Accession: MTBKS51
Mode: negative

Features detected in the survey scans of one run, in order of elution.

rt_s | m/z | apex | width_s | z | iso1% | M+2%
141 | 184.867 | 1.3e1 | 3 | - | - | -
141 | 152.897 | 4.7e1 | 4 | - | - | -
142 | 388.040 | 5.0e1 | 4 | - | - | -
142 | 161.045 | 1.2e1 | 4 | - | - | -
142 | 103.917 | 8.2e0 | 5 | - | - | -
143 | 611.141 | 3.7e1 | 4 | - | - | -
143 | 102.952 | 1.1e1 | 5 | - | - | -
145 | 367.066 | 2.4e1 | 3 | - | - | -
145 | 176.901 | 9.1e0 | 2 | - | - | -
145 | 195.034 | 8.1e0 | 4 | - | - | -
146 | 142.942 | 3.0e1 | 3 | - | - | -
146 | 534.087 | 4.8e1 | 3 | - | - | -
146 | 575.059 | 3.8e1 | 3 | - | - | -
147 | 534.097 | 4.9e1 | 3 | - | - | -
147 | 101.026 | 2.2e1 | 3 | - | - | -
148 | 161.045 | 3.0e1 | 3 | - | - | -
148 | 101.022 | 1.5e1 | 4 | - | - | -
148 | 115.919 | 1.0e1 | 5 | - | - | -
149 | 619.995 | 7.3e0 | 5 | - | - | -
149 | 611.138 | 4.0e1 | 6 | - | - | -
150 | 152.894 | 1.1e1 | 4 | - | - | -
151 | 183.014 | 1.8e1 | 8 | - | - | -
152 | 103.921 | 1.2e1 | 9 | - | - | -
153 | 162.892 | 9.0e0 | 4 | - | - | -
153 | 388.036 | 2.4e1 | 5 | - | - | -
153 | 161.041 | 9.1e0 | 5 | - | - | -
154 | 147.046 | 4.3e1 | 5 | - | - | -
154 | 493.026 | 3.3e1 | 5 | - | - | -
154 | 103.055 | 2.9e1 | 2 | - | - | -
154 | 102.950 | 1.5e1 | 4 | - | - | -
154 | 590.026 | 9.1e0 | 4 | - | - | -
155 | 534.096 | 4.5e1 | 3 | - | - | -
155 | 422.028 | 3.7e1 | 4 | - | - | -
155 | 536.077 | 1.3e1 | 4 | - | - | -
155 | 373.042 | 4.8e1 | 5 | - | - | -
155 | 464.044 | 3.6e1 | 6 | - | - | -
156 | 388.031 | 2.8e1 | 6 | - | - | -
156 | 390.039 | 8.1e0 | 3 | - | - | -
157 | 388.041 | 3.0e1 | 7 | - | - | -
159 | 341.095 | 1.6e1 | 5 | - | - | -
